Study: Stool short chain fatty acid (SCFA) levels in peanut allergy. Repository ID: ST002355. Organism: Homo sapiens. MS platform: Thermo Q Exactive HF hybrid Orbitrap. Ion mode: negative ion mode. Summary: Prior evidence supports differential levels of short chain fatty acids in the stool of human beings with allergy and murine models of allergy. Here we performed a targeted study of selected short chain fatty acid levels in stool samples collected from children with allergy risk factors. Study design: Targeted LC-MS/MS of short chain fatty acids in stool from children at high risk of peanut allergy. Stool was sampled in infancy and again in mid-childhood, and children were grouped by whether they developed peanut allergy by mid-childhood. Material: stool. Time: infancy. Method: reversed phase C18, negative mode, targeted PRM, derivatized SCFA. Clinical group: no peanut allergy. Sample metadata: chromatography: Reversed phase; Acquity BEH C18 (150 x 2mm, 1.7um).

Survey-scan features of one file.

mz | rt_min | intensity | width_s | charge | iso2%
362.0975 | 5.31 | 1.1e4 | 3 | - | -
340.1152 | 5.31 | 9.0e3 | 3 | - | -
157.8715 | 5.31 | 8.2e3 | 1 | - | -
282.0734 | 5.31 | 6.7e3 | 3 | - | -
418.8464 | 5.31 | 5.1e3 | 7 | - | -
196.9465 | 5.32 | 1.9e4 | 9 | - | -
184.8954 | 5.32 | 3.8e3 | 3 | - | -
330.0866 | 5.32 | 8.7e3 | 3 | - | -
357.1057 | 5.32 | 6.8e3 | 3 | - | -
166.0135 | 5.32 | 5.8e3 | 2 | - | -
264.9095 | 5.32 | 3.9e3 | 4 | - | -
179.0344 | 5.33 | 4.9e3 | 15 | - | -
155.0705 | 5.33 | 3.9e3 | 2 | - | -
204.9365 | 5.33 | 4.3e3 | 8 | - | -
240.8708 | 5.33 | 3.8e3 | 6 | - | -
216.9370 | 5.34 | 9.0e3 | 15 | - | -
157.8715 | 5.34 | 8.1e3 | 2 | - | -
268.9073 | 5.34 | 3.8e3 | 3 | - | -
226.9971 | 5.34 | 1.5e4 | 96 | - | -
248.8910 | 5.34 | 6.0e3 | 10 | - | -
318.8752 | 5.34 | 4.7e3 | 8 | - | -
160.9146 | 5.34 | 4.4e3 | 18 | - | -
218.9632 | 5.34 | 4.0e3 | 11 | - | -
327.8596 | 5.34 | 4.0e3 | 2 | - | -
320.8912 | 5.34 | 5.4e3 | 30 | - | -
356.8883 | 5.34 | 5.0e3 | 4 | - | -
217.1079 | 5.34 | 4.6e3 | 2 | - | -
180.9120 | 5.34 | 4.4e3 | 4 | - | -
358.8201 | 5.34 | 3.7e3 | 5 | - | -
249.9187 | 5.35 | 4.4e3 | 3 | - | -
372.9043 | 5.35 | 7.7e3 | 3 | - | -
363.8762 | 5.35 | 3.9e3 | 7 | - | -
150.9460 | 5.36 | 6.0e3 | 28 | - | -
469.9133 | 5.36 | 4.3e3 | 6 | - | -
231.8536 | 5.36 | 3.8e3 | 3 | - | -
235.9904 | 5.36 | 1.0e4 | 3 | - | -
420.2735 | 5.36 | 8.1e3 | 2 | - | -
171.0193 | 5.36 | 4.4e3 | 3 | - | -
274.9605 | 5.36 | 4.0e3 | 2 | - | -
171.8311 | 5.36 | 3.8e3 | 4 | - | -
174.9966 | 5.37 | 7.2e3 | 4 | - | -
256.9208 | 5.37 | 5.2e3 | 10 | - | -
354.8967 | 5.37 | 4.1e3 | 2 | - | -
163.0393 | 5.37 | 7.3e3 | 12 | - | -
268.1133 | 5.37 | 1.1e4 | 3 | - | -
159.8686 | 5.37 | 4.5e3 | 3 | - | -
373.9056 | 5.37 | 4.3e3 | 4 | - | -
382.1064 | 5.38 | 9.7e3 | 3 | - | -
238.0832 | 5.38 | 5.3e3 | 3 | - | -
194.9366 | 5.38 | 5.2e3 | 27 | - | -
249.9187 | 5.38 | 4.6e3 | 2 | - | -
264.9096 | 5.38 | 4.2e3 | 2 | - | -
265.9279 | 5.38 | 3.7e3 | 3 | - | -
157.8715 | 5.38 | 1.0e4 | 8 | - | -
214.0330 | 5.38 | 3.9e3 | 9 | - | -
184.8950 | 5.39 | 4.1e3 | 3 | - | -
160.8412 | 5.39 | 4.0e3 | 5 | - | -
430.8627 | 5.39 | 4.0e3 | 4 | - | -
298.9406 | 5.39 | 3.8e3 | 2 | - | -
240.8707 | 5.39 | 3.7e3 | 2 | - | -
379.0875 | 5.39 | 1.0e4 | 4 | - | -
350.1838 | 5.39 | 4.3e3 | 2 | - | -
257.0644 | 5.39 | 3.7e3 | 2 | - | -
265.0944 | 5.40 | 1.2e4 | 4 | - | -
155.0705 | 5.40 | 4.2e3 | 3 | - | -
268.9073 | 5.40 | 3.9e3 | 3 | - | -
189.0763 | 5.40 | 1.5e4 | 4 | - | -
323.8693 | 5.40 | 4.1e3 | 4 | - | -
464.8790 | 5.41 | 4.3e3 | 4 | - | -
462.8792 | 5.41 | 4.1e3 | 5 | - | -
208.9606 | 5.41 | 4.1e3 | 4 | - | -
213.9183 | 5.41 | 4.0e3 | 4 | - | -
186.1130 | 5.41 | 5.3e3 | 14 | - | -
283.9295 | 5.41 | 4.6e3 | 7 | - | -
259.9096 | 5.41 | 4.4e3 | 3 | - | -
316.8876 | 5.41 | 3.9e3 | 10 | - | -
189.0296 | 5.41 | 3.9e3 | 10 | - | -
249.0300 | 5.41 | 6.0e3 | 6 | - | -
181.9169 | 5.41 | 4.5e3 | 10 | - | -
321.9119 | 5.42 | 5.3e3 | 22 | - | -
246.1640 | 5.42 | 4.8e3 | 5 | - | -
261.8926 | 5.42 | 4.3e3 | 17 | - | -
223.0472 | 5.43 | 6.0e3 | 3 | - | -
365.8895 | 5.43 | 4.6e3 | 5 | - | -
208.9733 | 5.43 | 4.1e3 | 8 | - | -
196.9464 | 5.43 | 1.4e4 | 2 | - | -
408.1030 | 5.43 | 4.2e3 | 3 | - | -
283.9544 | 5.43 | 4.1e3 | 11 | - | -
395.9616 | 5.43 | 4.0e3 | 3 | - | -
348.0953 | 5.43 | 3.8e3 | 2 | - | -
274.9605 | 5.44 | 3.8e3 | 7 | - | -
298.9437 | 5.44 | 3.7e3 | 2 | - | -
180.9229 | 5.44 | 1.0e4 | 4 | - | -
213.8874 | 5.44 | 4.7e3 | 7 | - | -
376.9041 | 5.44 | 4.2e3 | 6 | - | -
210.9622 | 5.44 | 4.0e3 | 3 | - | -
345.8645 | 5.45 | 6.0e3 | 21 | - | -
489.8715 | 5.45 | 4.8e3 | 10 | - | -
265.9279 | 5.45 | 4.6e3 | 4 | - | -
244.8882 | 5.45 | 4.1e3 | 9 | - | -
433.8370 | 5.45 | 3.7e3 | 6 | - | -
235.9895 | 5.45 | 1.1e4 | 3 | - | -
174.9962 | 5.45 | 7.2e3 | 6 | - | -
181.0155 | 5.45 | 5.9e3 | 6 | - | -
311.8521 | 5.45 | 4.2e3 | 3 | - | -
348.8595 | 5.45 | 4.2e3 | 11 | - | -
264.9096 | 5.45 | 4.1e3 | 2 | - | -
159.8686 | 5.46 | 4.1e3 | 7 | - | -
186.0766 | 5.46 | 3.8e3 | 3 | - | -
261.0294 | 5.46 | 3.7e3 | 3 | - | -
207.0118 | 5.46 | 8.9e3 | 4 | - | -
179.0344 | 5.46 | 5.0e3 | 17 | - | -
323.9094 | 5.46 | 4.4e3 | 5 | - | -
276.9224 | 5.47 | 4.6e3 | 4 | - | -
216.9282 | 5.47 | 4.3e3 | 3 | - | -
154.9320 | 5.47 | 5.4e3 | 19 | - | -
187.8730 | 5.47 | 4.4e3 | 9 | - | -
235.9623 | 5.47 | 4.2e3 | 3 | - | -
468.8971 | 5.48 | 6.8e3 | 15 | - | -
228.9940 | 5.48 | 4.6e3 | 9 | - | -
161.0448 | 5.48 | 4.9e3 | 9 | - | -
395.9088 | 5.48 | 3.8e3 | 2 | - | -
292.0554 | 5.49 | 8.5e3 | 3 | - | -
364.0792 | 5.49 | 4.6e3 | 2 | - | -
327.8596 | 5.49 | 3.7e3 | 8 | - | -
207.9185 | 5.49 | 7.1e3 | 17 | - | -
289.8905 | 5.49 | 4.6e3 | 18 | - | -
287.0637 | 5.49 | 4.2e3 | 3 | - | -
214.1073 | 5.50 | 5.6e3 | 14 | - | -
198.0461 | 5.50 | 4.7e3 | 2 | - | -
180.9229 | 5.50 | 1.1e4 | 2 | - | -
225.0618 | 5.50 | 5.2e3 | 31 | - | -
287.9129 | 5.50 | 4.1e3 | 8 | - | -
196.9464 | 5.51 | 1.3e4 | 3 | - | -
366.1720 | 5.51 | 1.1e4 | 3 | - | -
157.8715 | 5.51 | 9.4e3 | 3 | - | -
180.9294 | 5.51 | 7.5e3 | 10 | - | -
182.9211 | 5.51 | 7.1e3 | 61 | - | -
244.8881 | 5.51 | 4.6e3 | 3 | - | -
369.9222 | 5.51 | 4.1e3 | 2 | - | -
278.9216 | 5.51 | 9.3e3 | 60 | - | -
171.0193 | 5.51 | 5.0e3 | 4 | - | -
216.0130 | 5.51 | 4.8e3 | 6 | - | -
393.8500 | 5.51 | 3.9e3 | 3 | - | -
235.9905 | 5.52 | 1.1e4 | 3 | - | -
199.0971 | 5.52 | 5.6e3 | 13 | - | -
155.9306 | 5.52 | 4.5e3 | 15 | - | -
180.0836 | 5.52 | 7.5e3 | 3 | - | -
174.9965 | 5.52 | 7.3e3 | 4 | - | -
201.0764 | 5.52 | 5.1e3 | 3 | - | -
249.0307 | 5.52 | 5.1e3 | 4 | - | -
226.9003 | 5.52 | 4.7e3 | 7 | - | -
341.9059 | 5.52 | 4.5e3 | 18 | - | -
226.0695 | 5.52 | 4.4e3 | 4 | - | -
210.9622 | 5.52 | 4.4e3 | 4 | - | -
231.8712 | 5.52 | 4.4e3 | 1 | - | -
240.8708 | 5.52 | 3.8e3 | 6 | - | -
390.9018 | 5.52 | 3.8e3 | 3 | - | -
376.9041 | 5.53 | 4.4e3 | 2 | - | -
246.1640 | 5.53 | 4.0e3 | 7 | - | -
173.0813 | 5.53 | 2.3e4 | 28 | - | -
365.8895 | 5.53 | 5.4e3 | 3 | - | -
398.8870 | 5.53 | 4.6e3 | 3 | - | -
218.0150 | 5.53 | 8.5e3 | 9 | - | -
334.8809 | 5.53 | 4.6e3 | 14 | - | -
255.8818 | 5.53 | 4.3e3 | 3 | - | -
181.0499 | 5.54 | 1.2e4 | 3 | - | -
218.9701 | 5.54 | 4.8e3 | 18 | - | -
300.9195 | 5.54 | 4.0e3 | 5 | - | -
284.9249 | 5.54 | 3.8e3 | 7 | - | -
243.0371 | 5.55 | 2.2e4 | 9 | - | -
278.9301 | 5.55 | 1.5e4 | 9 | - | -
204.9366 | 5.55 | 5.0e3 | 14 | - | -
244.8882 | 5.55 | 4.0e3 | 3 | - | -
202.9180 | 5.55 | 7.0e3 | 81 | - | -
178.0252 | 5.55 | 6.0e3 | 9 | - | -
244.9478 | 5.55 | 5.4e3 | 35 | - | -
377.8443 | 5.55 | 5.3e3 | 9 | - | -
181.9168 | 5.55 | 4.5e3 | 5 | - | -
248.8913 | 5.55 | 4.3e3 | 2 | - | -
276.9224 | 5.55 | 4.2e3 | 7 | - | -
180.9229 | 5.56 | 1.0e4 | 4 | - | -
392.9520 | 5.56 | 6.3e3 | 6 | - | -
213.9183 | 5.56 | 5.1e3 | 8 | - | -
162.8383 | 5.56 | 5.0e3 | 4 | - | -
240.9028 | 5.56 | 4.5e3 | 9 | - | -
339.1004 | 5.56 | 4.2e3 | 10 | - | -
318.8752 | 5.56 | 4.0e3 | 4 | - | -
181.0379 | 5.56 | 1.3e4 | 9 | - | -
316.8876 | 5.56 | 5.1e3 | 9 | - | -
217.1079 | 5.56 | 4.4e3 | 13 | - | -
288.9534 | 5.56 | 3.9e3 | 12 | - | -
174.9965 | 5.57 | 7.4e3 | 3 | - | -
181.0156 | 5.57 | 6.0e3 | 10 | - | -
395.9090 | 5.57 | 4.8e3 | 11 | - | -
259.9097 | 5.57 | 4.3e3 | 9 | - | -
235.9903 | 5.57 | 1.1e4 | 3 | - | -
208.9733 | 5.57 | 4.0e3 | 4 | - | -
227.0383 | 5.57 | 8.6e3 | 3 | - | -
226.8988 | 5.57 | 4.0e3 | 6 | - | -
280.9275 | 5.58 | 4.5e3 | 6 | - | -
279.1102 | 5.58 | 6.9e3 | 4 | - | -
264.9096 | 5.58 | 4.3e3 | 6 | - | -
353.0800 | 5.58 | 4.0e3 | 3 | - | -
170.8702 | 5.58 | 3.7e3 | 2 | - | -
393.1034 | 5.59 | 6.6e3 | 3 | - | -
320.0503 | 5.59 | 9.3e3 | 5 | - | -
248.8910 | 5.60 | 4.9e3 | 2 | - | -
469.9132 | 5.60 | 4.0e3 | 3 | - | -
316.0611 | 5.60 | 8.8e3 | 3 | - | -
166.0138 | 5.60 | 6.1e3 | 10 | - | -
207.8777 | 5.60 | 6.0e3 | 30 | - | -
186.1130 | 5.60 | 5.0e3 | 12 | - | -
249.0321 | 5.60 | 4.3e3 | 2 | - | -
393.8500 | 5.60 | 4.0e3 | 2 | - | -
214.0330 | 5.60 | 3.8e3 | 13 | - | -
368.8900 | 5.60 | 1.1e4 | 49 | - | -
235.9920 | 5.60 | 7.6e3 | 2 | - | -
174.9975 | 5.60 | 6.1e3 | 1 | - | -
180.0841 | 5.60 | 4.6e3 | 3 | - | -
341.9059 | 5.60 | 4.4e3 | 3 | - | -
392.8468 | 5.60 | 4.3e3 | 5 | - | -
345.9021 | 5.60 | 3.9e3 | 2 | - | -
171.0193 | 5.61 | 4.4e3 | 3 | - | -
399.1929 | 5.62 | 1.0e4 | 3 | - | -
332.9324 | 5.62 | 5.3e3 | 5 | - | -
213.9183 | 5.62 | 4.4e3 | 2 | - | -
318.8751 | 5.62 | 4.2e3 | 3 | - | -
211.0973 | 5.63 | 5.7e3 | 24 | - | -
249.0294 | 5.63 | 4.9e3 | 2 | - | -
274.9605 | 5.63 | 4.4e3 | 6 | - | -
180.9229 | 5.63 | 1.1e4 | 6 | - | -
420.8600 | 5.63 | 5.6e3 | 7 | - | -
160.8412 | 5.63 | 4.9e3 | 11 | - | -
298.9423 | 5.63 | 4.9e3 | 8 | - | -
354.8963 | 5.64 | 4.3e3 | 4 | - | -
161.0448 | 5.64 | 4.2e3 | 7 | - | -
387.8756 | 5.65 | 5.6e3 | 18 | - | -
343.8938 | 5.65 | 5.0e3 | 30 | - | -
255.8222 | 5.65 | 4.2e3 | 8 | - | -
248.8912 | 5.65 | 5.2e3 | 5 | - | -
226.9003 | 5.65 | 4.9e3 | 6 | - | -
438.8742 | 5.65 | 3.9e3 | 4 | - | -
229.1080 | 5.65 | 3.7e3 | 5 | - | -
319.8878 | 5.66 | 5.0e3 | 2 | - | -
416.8473 | 5.66 | 5.0e3 | 3 | - | -
244.8882 | 5.66 | 4.8e3 | 4 | - | -
210.9621 | 5.67 | 4.4e3 | 3 | - | -
174.9968 | 5.67 | 6.9e3 | 2 | - | -
249.0311 | 5.67 | 4.5e3 | 3 | - | -
395.9616 | 5.67 | 3.8e3 | 3 | - | -
197.1242 | 5.68 | 2.2e4 | 2 | - | -
160.9146 | 5.68 | 4.7e3 | 4 | - | -
215.9263 | 5.68 | 4.7e3 | 4 | - | -
324.8825 | 5.68 | 6.6e3 | 12 | - | -
200.1287 | 5.68 | 4.5e3 | 4 | - | -
177.0398 | 5.68 | 4.2e3 | 3 | - | -
249.9188 | 5.68 | 4.0e3 | 9 | - | -
227.9666 | 5.69 | 1.0e4 | 88 | - | -
193.9318 | 5.69 | 5.3e3 | 13 | - | -
162.8383 | 5.69 | 4.4e3 | 2 | - | -
464.8790 | 5.69 | 4.2e3 | 7 | - | -
166.9072 | 5.69 | 4.2e3 | 3 | - | -
157.8716 | 5.69 | 1.1e4 | 12 | - | -
174.9149 | 5.69 | 6.9e3 | 4 | - | -
332.9326 | 5.69 | 4.8e3 | 1 | - | -
287.9136 | 5.69 | 4.0e3 | 4 | - | -
155.0705 | 5.69 | 3.9e3 | 4 | - | -
402.8992 | 5.70 | 5.6e3 | 17 | - | -
189.0296 | 5.70 | 4.7e3 | 8 | - | -
154.9320 | 5.70 | 4.5e3 | 5 | - | -
333.0183 | 5.70 | 4.2e3 | 2 | - | -
340.8864 | 5.70 | 4.9e3 | 15 | - | -
329.8387 | 5.70 | 4.8e3 | 5 | - | -
390.8924 | 5.70 | 4.6e3 | 5 | - | -
308.9165 | 5.71 | 1.7e4 | 3 | - | -
317.9515 | 5.71 | 1.2e4 | 5 | - | -
442.8944 | 5.71 | 8.8e3 | 25 | - | -
401.9259 | 5.71 | 6.8e3 | 20 | - | -
436.8776 | 5.71 | 6.1e3 | 13 | - | -
187.9339 | 5.71 | 6.0e3 | 19 | - | -
398.8869 | 5.71 | 4.9e3 | 9 | - | -
283.9543 | 5.71 | 4.7e3 | 1 | - | -
310.9737 | 5.72 | 1.6e4 | 3 | - | -
296.8906 | 5.72 | 8.1e3 | 4 | - | -
321.9119 | 5.72 | 7.3e3 | 3 | - | -
228.9028 | 5.72 | 7.2e3 | 54 | - | -
322.9139 | 5.72 | 9.5e3 | 5 | - | -
288.9534 | 5.72 | 6.3e3 | 2 | - | -
300.9968 | 5.73 | 1.7e4 | 7 | - | -
175.9681 | 5.73 | 1.0e4 | 4 | - | -
307.0017 | 5.73 | 9.7e3 | 4 | - | -
297.9621 | 5.73 | 2.2e4 | 7 | - | -
329.1549 | 5.73 | 1.6e4 | 7 | - | -
234.0495 | 5.73 | 1.4e4 | 6 | - | -
236.7590 | 5.73 | 1.3e4 | 4 | - | -
180.9300 | 5.73 | 8.1e3 | 5 | - | -
181.0161 | 5.73 | 7.5e3 | 5 | - | -
296.0562 | 5.73 | 7.5e3 | 1 | - | -
323.9379 | 5.73 | 6.9e3 | 3 | - | -
294.9151 | 5.74 | 1.3e4 | 4 | - | -
222.9109 | 5.74 | 1.2e4 | 75 | - | -
297.0010 | 5.74 | 1.1e4 | 3 | - | -
179.0647 | 5.74 | 1.0e4 | 2 | - | -
373.9812 | 5.74 | 7.9e3 | 2 | - | -
273.0923 | 5.74 | 1.6e4 | 6 | - | -
301.9847 | 5.74 | 1.5e4 | 7 | - | -
399.9574 | 5.74 | 1.4e4 | 7 | - | -
246.9652 | 5.74 | 1.2e4 | 4 | - | -
431.1361 | 5.75 | 2.1e4 | 5 | - | -
285.0923 | 5.75 | 1.9e4 | 6 | - | -
445.0521 | 5.75 | 1.6e4 | 3 | - | -
228.9633 | 5.75 | 1.3e4 | 4 | - | -
324.1204 | 5.75 | 2.3e4 | 4 | - | -
305.0035 | 5.75 | 2.1e4 | 7 | - | -
300.9322 | 5.75 | 1.9e4 | 13 | - | -
198.9223 | 5.75 | 1.6e4 | 15 | - | -
305.9939 | 5.75 | 1.5e4 | 6 | - | -
288.9007 | 5.75 | 1.5e4 | 2 | - | -
282.0733 | 5.75 | 1.4e4 | 5 | - | -
308.1452 | 5.75 | 1.3e4 | 5 | - | -
246.9364 | 5.75 | 1.3e4 | 2 | - | -
235.9903 | 5.75 | 1.2e4 | 10 | - | -
313.1236 | 5.75 | 1.2e4 | 4 | - | -
197.8116 | 5.75 | 1.1e4 | 4 | - | -
321.9422 | 5.75 | 1.0e4 | 10 | - | -
385.9393 | 5.75 | 1.0e4 | 2 | - | -
315.0120 | 5.76 | 1.7e4 | 3 | - | -
181.9467 | 5.76 | 1.9e4 | 6 | - | -
176.0458 | 5.76 | 1.8e4 | 6 | - | -
302.9751 | 5.76 | 1.3e4 | 2 | - | -
447.0528 | 5.76 | 1.1e4 | 3 | - | -
185.9156 | 5.76 | 8.7e3 | 6 | - | -
153.0630 | 5.77 | 1.8e4 | 5 | - | -
300.9768 | 5.77 | 1.7e4 | 6 | - | -
243.9470 | 5.77 | 1.6e4 | 84 | - | -
254.9264 | 5.77 | 1.5e4 | 10 | - | -
474.9548 | 5.77 | 1.5e4 | 5 | - | -
263.0482 | 5.77 | 1.4e4 | 5 | - | -
297.9779 | 5.77 | 1.3e4 | 2 | - | -
157.8713 | 5.77 | 1.2e4 | 6 | - | -
196.3433 | 5.77 | 1.1e4 | 5 | - | -
235.0567 | 5.77 | 1.9e4 | 4 | - | -
371.9832 | 5.77 | 1.9e4 | 4 | - | -
293.0896 | 5.77 | 1.5e4 | 3 | - | -
203.3272 | 5.77 | 2.0e4 | 4 | - | -
258.0563 | 5.77 | 1.9e4 | 7 | - | -
294.9431 | 5.77 | 1.7e4 | 7 | - | -
179.0646 | 5.77 | 1.4e4 | 1 | - | -
248.8999 | 5.77 | 1.3e4 | 12 | - | -
326.1360 | 5.77 | 1.2e4 | 5 | - | -
266.0671 | 5.77 | 1.2e4 | 9 | - | -
331.9700 | 5.78 | 2.2e4 | 6 | - | -
150.0187 | 5.78 | 1.8e4 | 5 | - | -
453.0550 | 5.78 | 1.3e4 | 4 | - | -
235.8617 | 5.78 | 1.2e4 | 10 | - | -
180.9230 | 5.78 | 1.2e4 | 5 | - | -
237.8975 | 5.78 | 1.1e4 | 6 | - | -
328.9511 | 5.78 | 2.0e4 | 6 | - | -
311.1688 | 5.78 | 1.3e4 | 4 | - | -
368.9643 | 5.78 | 1.2e4 | 3 | - | -
188.8872 | 5.78 | 9.9e3 | 16 | - | -
294.9703 | 5.79 | 1.3e4 | 6 | - | -
425.0990 | 5.79 | 1.1e4 | 4 | - | -
398.0821 | 5.80 | 1.4e4 | 3 | - | -
297.9779 | 5.80 | 1.0e4 | 3 | - | -
180.9293 | 5.80 | 7.4e3 | 6 | - | -
209.9351 | 5.80 | 1.5e4 | 11 | - | -
151.0392 | 5.80 | 1.4e4 | 6 | - | -
199.8991 | 5.80 | 1.3e4 | 47 | - | -
159.8931 | 5.80 | 1.2e4 | 18 | - | -
291.8839 | 5.80 | 1.1e4 | 2 | - | -
356.8310 | 5.80 | 9.6e3 | 50 | - | -
320.0656 | 5.80 | 7.3e3 | 2 | - | -
309.0477 | 5.80 | 2.2e4 | 6 | - | -
206.0565 | 5.80 | 1.9e4 | 3 | - | -
163.9406 | 5.80 | 1.1e4 | 4 | - | -
156.9245 | 5.80 | 1.0e4 | 8 | - | -
401.8856 | 5.80 | 9.4e3 | 3 | - | -
182.6499 | 5.80 | 9.4e3 | 2 | - | -
257.9190 | 5.80 | 9.3e3 | 3 | - | -
182.8962 | 5.80 | 9.1e3 | 5 | - | -
223.9019 | 5.80 | 9.0e3 | 8 | - | -
462.8792 | 5.80 | 8.6e3 | 5 | - | -
335.8965 | 5.80 | 7.4e3 | 5 | - | -
307.9539 | 5.81 | 1.5e4 | 5 | - | -
277.8770 | 5.81 | 1.3e4 | 60 | - | -
283.9471 | 5.81 | 1.0e4 | 5 | - | -
174.9142 | 5.81 | 9.6e3 | 6 | - | -
294.9151 | 5.81 | 9.1e3 | 26 | - | -
224.9212 | 5.81 | 1.4e4 | 19 | - | -
191.1076 | 5.81 | 1.3e4 | 2 | - | -
188.2237 | 5.81 | 1.2e4 | 3 | - | -
228.9634 | 5.81 | 1.2e4 | 67 | - | -
157.8710 | 5.81 | 1.1e4 | 5 | - | -
239.1289 | 5.81 | 8.6e3 | 2 | - | -
250.8876 | 5.81 | 8.2e3 | 65 | - | -
322.9140 | 5.82 | 1.2e4 | 5 | - | -
311.9347 | 5.82 | 9.3e3 | 7 | - | -
282.9539 | 5.82 | 9.0e3 | 24 | - | -
